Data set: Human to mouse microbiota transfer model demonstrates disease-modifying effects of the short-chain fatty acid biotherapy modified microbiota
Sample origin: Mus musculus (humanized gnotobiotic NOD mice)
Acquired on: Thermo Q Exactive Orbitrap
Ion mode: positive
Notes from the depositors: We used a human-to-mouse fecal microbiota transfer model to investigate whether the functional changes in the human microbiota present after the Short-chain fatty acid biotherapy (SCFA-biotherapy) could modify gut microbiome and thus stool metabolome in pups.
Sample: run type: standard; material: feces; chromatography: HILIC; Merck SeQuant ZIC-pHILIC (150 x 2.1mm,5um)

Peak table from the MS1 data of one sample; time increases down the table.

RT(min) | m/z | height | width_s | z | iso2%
27.17 | 284.222 | 1.2e5 | 5 | - | -
27.17 | 116.082 | 1.2e5 | 8 | - | -
27.19 | 179.107 | 4.4e5 | 148 | - | -
27.19 | 391.961 | 3.9e5 | 9 | - | -
27.19 | 486.019 | 2.5e5 | 6 | - | -
27.19 | 469.938 | 2.0e5 | 5 | - | -
27.19 | 114.066 | 1.3e5 | 10 | - | -
27.19 | 132.077 | 1.2e5 | 10 | - | -
27.19 | 228.123 | 9.3e4 | 32 | - | -
27.19 | 168.124 | 9.0e4 | 7 | - | -
27.20 | 318.939 | 4.8e5 | 10 | - | -
27.20 | 88.076 | 2.8e5 | 32 | - | -
27.20 | 115.087 | 2.0e5 | 13 | - | -
27.20 | 174.001 | 1.7e5 | 10 | - | -
27.20 | 230.175 | 1.7e5 | 11 | - | -
27.20 | 390.964 | 1.4e5 | 6 | - | -
27.20 | 174.161 | 1.2e5 | 10 | - | -
27.20 | 239.149 | 1.1e5 | 8 | - | -
27.20 | 229.155 | 1.0e5 | 7 | - | -
27.20 | 103.050 | 1.0e5 | 7 | - | -
27.22 | 314.983 | 2.1e5 | 7 | - | -
27.22 | 236.007 | 1.7e5 | 7 | - | -
27.22 | 135.102 | 1.3e5 | 7 | - | -
27.22 | 163.112 | 1.2e5 | 6 | - | -
27.22 | 166.144 | 1.2e5 | 6 | - | -
27.22 | 237.185 | 9.4e4 | 8 | - | -
27.23 | 212.123 | 6.0e5 | 5 | - | -
27.23 | 396.917 | 2.9e5 | 7 | - | -
27.23 | 451.909 | 1.7e5 | 4 | - | -
27.23 | 157.086 | 1.5e5 | 10 | - | -
27.23 | 99.055 | 1.3e5 | 12 | - | -
27.25 | 276.161 | 6.2e5 | 11 | - | -
27.25 | 119.082 | 4.7e5 | 17 | - | -
27.25 | 312.987 | 2.4e5 | 7 | - | -
27.25 | 233.968 | 1.6e5 | 7 | - | -
27.25 | 160.097 | 1.5e5 | 10 | - | -
27.25 | 223.153 | 1.5e5 | 7 | - | -
27.25 | 123.117 | 1.1e5 | 8 | - | -
27.26 | 349.767 | 5.6e5 | 19 | - | -
27.26 | 400.887 | 1.8e5 | 9 | - | -
27.26 | 177.092 | 1.4e5 | 23 | - | -
27.26 | 155.991 | 1.2e5 | 9 | - | -
27.28 | 271.227 | 6.1e5 | 11 | - | -
27.28 | 308.569 | 2.2e5 | 8 | - | -
27.28 | 152.128 | 1.8e5 | 6 | - | -
27.28 | 371.264 | 1.7e5 | 5 | - | -
27.28 | 180.102 | 1.2e5 | 6 | - | -
27.30 | 202.181 | 1.8e5 | 7 | - | -
27.31 | 139.112 | 1.3e5 | 11 | - | -
27.33 | 154.123 | 2.4e5 | 7 | - | -
27.33 | 169.086 | 1.9e5 | 6 | - | -
27.34 | 130.123 | 6.5e5 | 27 | - | -
27.34 | 119.040 | 3.0e5 | 8 | - | -
27.34 | 127.112 | 2.3e5 | 7 | - | -
27.36 | 217.180 | 5.8e5 | 18 | - | -
27.36 | 170.118 | 4.5e5 | 52 | - | -
27.36 | 156.139 | 3.9e5 | 6 | - | -
27.36 | 232.181 | 2.8e5 | 8 | - | -
27.37 | 242.175 | 5.7e5 | 17 | - | -
27.37 | 129.128 | 3.9e5 | 16 | - | -
27.37 | 215.165 | 3.8e5 | 10 | - | -
27.37 | 145.097 | 3.2e5 | 16 | - | -
27.37 | 255.232 | 3.1e5 | 9 | - | -
27.37 | 352.307 | 3.0e5 | 6 | - | -
27.37 | 130.086 | 2.0e5 | 13 | - | -
27.39 | 449.913 | 5.2e5 | 14 | - | -
27.39 | 432.886 | 4.5e5 | 16 | - | -
27.39 | 219.175 | 3.2e5 | 8 | - | -
27.39 | 186.149 | 2.8e5 | 14 | - | -
27.40 | 228.150 | 6.2e5 | 15 | - | -
27.40 | 344.158 | 6.2e5 | 19 | - | -
27.40 | 391.284 | 6.0e5 | 40 | - | -
27.40 | 88.076 | 5.3e5 | 13 | - | -
27.40 | 157.098 | 3.4e5 | 8 | - | -
27.42 | 156.102 | 6.7e5 | 21 | - | -
27.42 | 105.034 | 6.7e5 | 23 | - | -
27.42 | 255.208 | 6.3e5 | 9 | - | -
27.42 | 226.180 | 6.3e5 | 25 | - | -
27.42 | 224.186 | 5.7e5 | 8 | - | -
27.42 | 340.097 | 5.6e5 | 11 | - | -
27.42 | 235.181 | 5.1e5 | 6 | - | -
27.42 | 308.280 | 5.1e5 | 11 | - | -
27.42 | 371.328 | 5.0e5 | 22 | - | -
27.42 | 286.201 | 4.9e5 | 11 | - | -
27.42 | 299.221 | 4.2e5 | 15 | - | -
27.42 | 428.890 | 3.9e5 | 15 | - | -
27.43 | 430.888 | 6.3e5 | 18 | - | -
27.43 | 244.228 | 5.6e5 | 12 | - | -
27.43 | 299.259 | 5.5e5 | 17 | - | -
27.43 | 85.189 | 4.7e5 | 60 | - | -
27.43 | 209.155 | 4.5e5 | 30 | - | -
27.43 | 452.355 | 4.3e5 | 10 | - | -
27.43 | 240.196 | 4.1e5 | 6 | - | -
27.43 | 268.191 | 3.6e5 | 16 | - | -
27.45 | 223.153 | 6.9e5 | 15 | - | -
27.45 | 247.181 | 6.8e5 | 24 | - | -
27.45 | 290.187 | 6.6e5 | 24 | - | -
27.45 | 310.201 | 6.4e5 | 28 | - | -
27.45 | 399.251 | 6.3e5 | 12 | - | -
27.45 | 117.091 | 6.2e5 | 20 | - | -
27.45 | 202.217 | 6.0e5 | 16 | - | -
27.45 | 374.237 | 5.9e5 | 8 | - | -
27.45 | 222.186 | 5.7e5 | 17 | - | -
27.45 | 200.165 | 5.1e5 | 16 | - | -
27.45 | 287.222 | 5.1e5 | 9 | - | -
27.45 | 157.134 | 5.0e5 | 17 | - | -
27.45 | 191.165 | 4.9e5 | 12 | - | -
27.45 | 327.228 | 4.7e5 | 9 | - | -
27.45 | 261.110 | 4.4e5 | 8 | - | -
27.45 | 158.118 | 4.2e5 | 15 | - | -
27.45 | 145.142 | 4.0e5 | 16 | - | -
27.45 | 247.227 | 4.0e5 | 12 | - | -
27.46 | 186.186 | 6.7e5 | 18 | - | -
27.46 | 97.684 | 6.1e5 | 24 | - | -
27.46 | 340.682 | 5.9e5 | 7 | - | -
27.46 | 183.175 | 5.5e5 | 22 | - | -
27.46 | 168.102 | 5.2e5 | 32 | - | -
27.46 | 173.129 | 4.6e5 | 10 | - | -
27.46 | 254.248 | 4.1e5 | 10 | - | -
27.46 | 250.143 | 3.7e5 | 5 | - | -
27.46 | 168.114 | 3.1e5 | 8 | - | -
27.48 | 370.234 | 6.8e5 | 17 | - | -
27.48 | 198.186 | 6.7e5 | 16 | - | -
27.48 | 280.163 | 6.5e5 | 19 | - | -
27.48 | 195.102 | 6.1e5 | 71 | - | -
27.48 | 201.186 | 5.8e5 | 18 | - | -
27.48 | 155.107 | 5.8e5 | 37 | - | -
27.48 | 100.076 | 5.4e5 | 12 | - | -
27.48 | 159.113 | 5.3e5 | 23 | - | -
27.48 | 89.071 | 5.1e5 | 29 | - | -
27.48 | 261.160 | 4.8e5 | 24 | - | -
27.48 | 173.173 | 4.0e5 | 7 | - | -
27.48 | 250.179 | 3.9e5 | 29 | - | -
27.49 | 235.170 | 6.0e5 | 24 | - | -
27.49 | 193.134 | 4.9e5 | 17 | - | -
27.49 | 100.109 | 4.6e5 | 31 | - | -
27.49 | 383.291 | 4.5e5 | 15 | - | -
27.49 | 250.119 | 4.3e5 | 14 | - | -
27.49 | 127.087 | 4.1e5 | 34 | - | -
27.49 | 169.134 | 4.1e5 | 24 | - | -
27.49 | 311.234 | 3.8e5 | 17 | - | -
27.51 | 173.165 | 6.1e5 | 22 | - | -
27.51 | 156.139 | 6.1e5 | 20 | - | -
27.51 | 239.175 | 5.9e5 | 18 | - | -
27.51 | 177.128 | 5.8e5 | 47 | - | -
27.51 | 229.200 | 5.4e5 | 24 | - | -
27.51 | 211.170 | 4.6e5 | 16 | - | -
27.51 | 111.044 | 4.4e5 | 22 | - | -
27.51 | 317.191 | 3.9e5 | 6 | - | -
27.51 | 85.127 | 3.5e5 | 58 | - | -
27.51 | 121.065 | 3.3e5 | 8 | - | -
27.53 | 216.196 | 5.4e5 | 20 | - | -
27.53 | 205.086 | 4.7e5 | 24 | - | -
27.53 | 250.051 | 4.4e5 | 22 | - | -
27.54 | 156.113 | 6.2e5 | 24 | - | -
27.54 | 274.181 | 5.3e5 | 12 | - | -
27.54 | 270.244 | 5.2e5 | 23 | - | -
27.54 | 331.002 | 4.9e5 | 14 | - | -
27.54 | 111.117 | 4.8e5 | 21 | - | -
27.54 | 235.081 | 4.7e5 | 6 | - | -
27.54 | 316.286 | 4.4e5 | 32 | - | -
27.54 | 279.230 | 3.9e5 | 5 | - | -
27.54 | 138.092 | 3.6e5 | 8 | - | -
27.56 | 292.191 | 6.6e5 | 23 | - | -
27.56 | 303.207 | 4.3e5 | 28 | - | -
27.56 | 219.175 | 4.3e5 | 9 | - | -
27.56 | 199.180 | 4.1e5 | 20 | - | -
27.56 | 118.065 | 3.6e5 | 12 | - | -
27.57 | 361.184 | 6.2e5 | 23 | - | -
27.57 | 340.431 | 4.9e5 | 14 | - | -
27.57 | 92.043 | 3.1e5 | 42 | - | -
27.59 | 154.123 | 6.5e5 | 16 | - | -
27.59 | 113.071 | 5.4e5 | 35 | - | -
27.59 | 249.158 | 5.0e5 | 6 | - | -
27.59 | 198.149 | 4.7e5 | 25 | - | -
27.59 | 259.169 | 4.6e5 | 11 | - | -
27.59 | 109.101 | 4.4e5 | 24 | - | -
27.59 | 145.097 | 4.1e5 | 16 | - | -
27.59 | 118.087 | 3.3e5 | 6 | - | -
27.60 | 223.181 | 6.0e5 | 13 | - | -
27.62 | 337.198 | 6.7e5 | 17 | - | -
27.62 | 227.145 | 6.3e5 | 14 | - | -
27.62 | 256.264 | 3.9e5 | 8 | - | -
27.63 | 226.200 | 6.8e5 | 12 | - | -
27.63 | 227.195 | 5.5e5 | 11 | - | -
27.63 | 151.112 | 3.8e5 | 16 | - | -
27.65 | 352.253 | 5.3e5 | 28 | - | -
27.65 | 340.925 | 3.5e5 | 8 | - | -
27.66 | 222.113 | 6.6e5 | 50 | - | -
27.66 | 210.149 | 4.2e5 | 8 | - | -
27.66 | 362.742 | 3.5e5 | 10 | - | -
27.66 | 142.086 | 3.4e5 | 7 | - | -
27.66 | 116.071 | 3.2e5 | 6 | - | -
27.68 | 286.201 | 5.7e5 | 8 | - | -
27.68 | 185.129 | 4.9e5 | 12 | - | -
27.68 | 219.047 | 3.8e5 | 6 | - | -
27.68 | 195.102 | 3.3e5 | 14 | - | -
27.69 | 476.329 | 6.8e5 | 24 | - | -
27.69 | 464.335 | 5.0e5 | 15 | - | -
27.69 | 128.071 | 3.0e5 | 10 | - | -
27.71 | 340.422 | 5.7e5 | 8 | - | -
27.71 | 340.349 | 4.6e5 | 7 | - | -
27.71 | 178.123 | 3.9e5 | 24 | - | -
27.72 | 340.100 | 5.6e5 | 16 | - | -
27.72 | 680.453 | 4.1e5 | 25 | - | -
27.72 | 279.231 | 2.7e5 | 4 | - | -
27.74 | 370.233 | 4.3e5 | 8 | - | -
27.76 | 227.213 | 6.2e5 | 15 | - | -
27.77 | 250.119 | 3.7e5 | 25 | - | -
27.79 | 340.090 | 5.3e5 | 8 | - | -
27.79 | 461.857 | 4.8e5 | 13 | - | -
27.79 | 219.047 | 4.7e5 | 6 | - | -
27.80 | 109.101 | 4.2e5 | 16 | - | -
27.82 | 277.731 | 6.1e5 | 9 | - | -
27.82 | 218.154 | 5.0e5 | 24 | - | -
27.83 | 340.427 | 5.5e5 | 10 | - | -
27.85 | 214.100 | 3.5e5 | 6 | - | -
27.86 | 299.259 | 4.1e5 | 10 | - | -
27.86 | 235.170 | 2.9e5 | 11 | - | -
27.86 | 191.165 | 2.8e5 | 13 | - | -
27.88 | 173.081 | 2.8e5 | 6 | - | -
27.89 | 158.118 | 2.9e5 | 9 | - | -
27.89 | 370.233 | 2.9e5 | 11 | - | -
27.89 | 193.097 | 2.7e5 | 24 | - | -
27.89 | 193.134 | 2.4e5 | 6 | - | -
27.91 | 227.152 | 5.1e5 | 17 | - | -
27.91 | 118.086 | 2.7e5 | 7 | - | -
27.92 | 217.159 | 2.7e5 | 11 | - | -
27.92 | 138.092 | 2.2e5 | 8 | - | -
27.94 | 343.303 | 6.8e5 | 8 | - | -
27.94 | 454.849 | 5.6e5 | 51 | - | -
27.94 | 302.566 | 4.1e5 | 7 | - | -
27.94 | 566.428 | 3.5e5 | 6 | - | -
27.94 | 212.034 | 2.4e5 | 7 | - | -
27.94 | 103.956 | 2.3e5 | 11 | - | -
27.96 | 139.050 | 3.9e5 | 7 | - | -
27.97 | 234.918 | 6.6e5 | 27 | - | -
27.97 | 453.430 | 6.2e5 | 23 | - | -
27.97 | 227.207 | 3.4e5 | 10 | - | -
27.97 | 183.081 | 3.2e5 | 14 | - | -
27.97 | 219.175 | 2.9e5 | 16 | - | -
27.99 | 141.114 | 3.1e5 | 18 | - | -
28.00 | 95.060 | 2.8e5 | 13 | - | -
28.00 | 276.184 | 2.1e5 | 12 | - | -
28.02 | 461.857 | 4.7e5 | 24 | - | -
28.02 | 498.320 | 4.6e5 | 12 | - | -
28.02 | 139.018 | 3.9e5 | 25 | - | -
28.02 | 274.910 | 3.3e5 | 11 | - | -
28.02 | 256.059 | 3.0e5 | 12 | - | -
28.02 | 186.149 | 2.1e5 | 5 | - | -
28.03 | 100.109 | 3.0e5 | 39 | - | -
28.05 | 340.830 | 5.7e5 | 6 | - | -
28.05 | 453.221 | 4.1e5 | 6 | - | -
28.05 | 122.060 | 4.1e5 | 19 | - | -
28.05 | 202.217 | 3.4e5 | 18 | - | -
28.05 | 253.047 | 3.0e5 | 4 | - | -
28.05 | 159.113 | 2.5e5 | 10 | - | -
28.06 | 165.066 | 4.3e5 | 18 | - | -
28.06 | 88.076 | 2.7e5 | 16 | - | -
28.08 | 340.681 | 4.0e5 | 6 | - | -
28.09 | 453.450 | 5.1e5 | 5 | - | -
28.09 | 340.091 | 5.1e5 | 16 | - | -
28.09 | 97.991 | 3.9e5 | 44 | - | -
28.09 | 302.566 | 3.8e5 | 7 | - | -
28.09 | 127.087 | 3.2e5 | 12 | - | -
28.11 | 250.052 | 4.9e5 | 14 | - | -
28.13 | 116.071 | 2.2e5 | 7 | - | -
28.14 | 340.420 | 5.6e5 | 18 | 2 | -
28.14 | 130.967 | 3.0e5 | 27 | - | -
28.16 | 271.227 | 5.6e5 | 19 | - | -
28.16 | 349.265 | 4.3e5 | 17 | 2 | -
28.16 | 142.123 | 3.1e5 | 20 | - | -
28.16 | 109.101 | 2.6e5 | 15 | - | -
28.16 | 214.100 | 2.5e5 | 18 | - | -
28.16 | 214.181 | 2.3e5 | 27 | - | -
28.17 | 404.732 | 3.8e5 | 20 | - | -
28.17 | 299.259 | 3.6e5 | 14 | - | -
28.17 | 224.186 | 2.3e5 | 27 | - | -
28.17 | 226.180 | 2.2e5 | 8 | - | -
28.19 | 139.050 | 2.9e5 | 27 | - | -
28.19 | 208.170 | 2.3e5 | 32 | - | -
28.20 | 177.128 | 2.6e5 | 26 | - | -
28.20 | 105.034 | 2.2e5 | 6 | - | -
28.22 | 703.500 | 2.9e5 | 12 | - | -
28.22 | 173.129 | 2.6e5 | 33 | - | -
28.22 | 137.071 | 2.3e5 | 24 | - | -
28.22 | 92.043 | 2.2e5 | 32 | - | -
28.23 | 680.453 | 3.7e5 | 7 | - | -
28.23 | 128.071 | 3.0e5 | 16 | - | -
28.25 | 453.258 | 6.2e5 | 18 | - | -
28.25 | 404.234 | 3.6e5 | 9 | - | -
28.25 | 142.087 | 2.8e5 | 40 | - | -
28.26 | 453.430 | 4.8e5 | 16 | - | -
28.26 | 156.139 | 3.2e5 | 16 | - | -
28.26 | 247.180 | 3.1e5 | 7 | - | -
28.26 | 566.429 | 2.9e5 | 13 | - | -
28.28 | 302.899 | 3.4e5 | 8 | - | -
28.28 | 257.150 | 2.5e5 | 4 | - | -
28.31 | 212.165 | 2.7e5 | 13 | - | -
28.31 | 111.044 | 2.1e5 | 9 | - | -
28.31 | 116.071 | 1.6e5 | 27 | - | -
28.33 | 227.152 | 4.8e5 | 21 | - | -
28.33 | 95.060 | 3.7e5 | 13 | - | -
28.33 | 218.154 | 2.9e5 | 14 | - | -
28.33 | 248.165 | 2.6e5 | 17 | - | -
28.33 | 256.060 | 2.4e5 | 7 | - | -
28.34 | 294.207 | 2.3e5 | 20 | - | -
28.36 | 393.313 | 2.8e5 | 16 | - | -
28.36 | 195.102 | 2.4e5 | 11 | - | -
28.36 | 158.118 | 1.9e5 | 25 | - | -
28.36 | 276.184 | 1.8e5 | 15 | - | -
28.39 | 190.108 | 3.2e5 | 27 | - | -
28.39 | 374.237 | 2.7e5 | 17 | - | -
28.39 | 118.086 | 2.5e5 | 14 | - | -
28.39 | 214.100 | 2.5e5 | 16 | - | -
28.39 | 256.155 | 2.3e5 | 20 | - | -
28.40 | 453.258 | 4.3e5 | 12 | - | -
28.40 | 353.207 | 3.5e5 | 12 | - | -
28.40 | 166.089 | 3.0e5 | 27 | - | -
28.40 | 299.259 | 2.7e5 | 19 | - | -
28.40 | 145.097 | 2.1e5 | 23 | - | -
28.40 | 295.238 | 2.0e5 | 17 | - | -
28.42 | 340.092 | 3.3e5 | 7 | - | -
28.42 | 498.342 | 3.1e5 | 15 | - | -
28.42 | 199.124 | 2.0e5 | 16 | - | -
28.42 | 164.079 | 1.8e5 | 19 | - | -
28.43 | 202.217 | 2.7e5 | 21 | - | -
28.43 | 404.732 | 2.5e5 | 13 | - | -
28.43 | 159.113 | 2.2e5 | 15 | - | -
28.43 | 272.259 | 1.7e5 | 17 | - | -
28.45 | 121.065 | 1.9e5 | 30 | - | -
28.45 | 212.129 | 1.8e5 | 10 | - | -
28.47 | 343.294 | 3.1e5 | 13 | - | -
28.47 | 226.180 | 1.7e5 | 19 | - | -
28.48 | 340.718 | 5.0e5 | 13 | - | -
28.48 | 304.249 | 2.4e5 | 27 | - | -
28.48 | 247.179 | 2.0e5 | 24 | - | -
28.48 | 111.055 | 1.8e5 | 14 | - | -
28.48 | 217.159 | 1.6e5 | 10 | - | -
28.48 | 399.252 | 1.3e5 | 15 | - | -
28.50 | 453.447 | 4.4e5 | 11 | - | -
28.50 | 340.705 | 2.9e5 | 16 | - | -
28.50 | 461.856 | 2.5e5 | 6 | 2 | -
28.50 | 210.149 | 2.2e5 | 20 | - | -
28.50 | 619.479 | 1.7e5 | 9 | - | -
28.51 | 182.010 | 6.3e5 | 20 | - | -
28.51 | 319.055 | 3.0e5 | 79 | - | -
28.51 | 169.034 | 1.8e5 | 7 | - | -
28.53 | 243.207 | 2.6e5 | 17 | - | -
28.53 | 136.062 | 1.6e5 | 41 | - | -
28.53 | 183.102 | 1.4e5 | 12 | - | -
28.53 | 110.060 | 9.6e4 | 6 | - | -
28.54 | 310.243 | 1.5e5 | 4 | - | -
28.54 | 144.077 | 1.0e5 | 27 | - | -
28.56 | 253.180 | 1.8e5 | 9 | - | -
28.56 | 178.123 | 1.7e5 | 7 | - | -
28.56 | 128.949 | 1.5e5 | 7 | - | -
28.56 | 169.877 | 1.0e5 | 7 | - | -
28.57 | 197.129 | 2.0e5 | 17 | - | -
28.57 | 240.143 | 1.4e5 | 11 | - | -
28.59 | 165.049 | 3.3e5 | 18 | - | -
28.59 | 165.055 | 1.1e5 | 8 | - | -
28.59 | 111.044 | 9.1e4 | 11 | - | -
28.61 | 103.956 | 1.9e5 | 9 | - | -
28.61 | 130.967 | 1.7e5 | 13 | - | -
28.61 | 167.107 | 1.4e5 | 12 | - | -
28.61 | 138.092 | 1.3e5 | 20 | - | -
28.61 | 109.076 | 1.0e5 | 10 | - | -
28.61 | 136.076 | 1.0e5 | 14 | - | -
28.62 | 122.060 | 1.2e5 | 23 | - | -
28.62 | 566.429 | 9.8e4 | 9 | - | -
28.64 | 128.933 | 1.2e5 | 33 | - | -
28.64 | 128.107 | 1.1e5 | 6 | - | -
28.64 | 182.118 | 9.6e4 | 7 | - | -
28.65 | 110.071 | 2.2e5 | 12 | - | -
28.65 | 453.238 | 1.6e5 | 7 | - | -
28.65 | 227.139 | 1.5e5 | 4 | - | -
28.65 | 126.066 | 1.2e5 | 11 | - | -
28.65 | 154.098 | 1.0e5 | 12 | - | -
28.67 | 152.017 | 4.1e5 | 13 | - | -
28.67 | 156.077 | 1.1e5 | 19 | - | -
28.67 | 243.171 | 9.2e4 | 9 | - | -
28.68 | 349.264 | 1.2e5 | 12 | - | -
28.68 | 231.124 | 9.7e4 | 10 | - | -
28.72 | 212.117 | 1.0e5 | 23 | - | -
28.73 | 212.129 | 1.1e5 | 21 | - | -
28.75 | 124.087 | 9.8e4 | 10 | - | -
28.85 | 119.082 | 4.0e5 | 26 | - | -
28.91 | 103.087 | 3.2e5 | 18 | - | -
28.93 | 212.056 | 1.0e5 | 21 | - | -
28.99 | 161.071 | 9.2e4 | 43 | - | -
29.01 | 128.082 | 1.9e5 | 26 | - | -
29.04 | 103.087 | 2.9e5 | 6 | - | -
29.06 | 232.937 | 1.5e5 | 73 | - | -
29.07 | 298.909 | 1.2e5 | 70 | - | -
29.14 | 340.294 | 9.7e4 | 18 | - | -
29.16 | 107.967 | 4.2e5 | 129 | - | -
29.20 | 198.128 | 1.3e5 | 32 | - | -
29.25 | 119.082 | 3.2e5 | 11 | - | -
29.25 | 192.945 | 1.4e5 | 72 | - | -
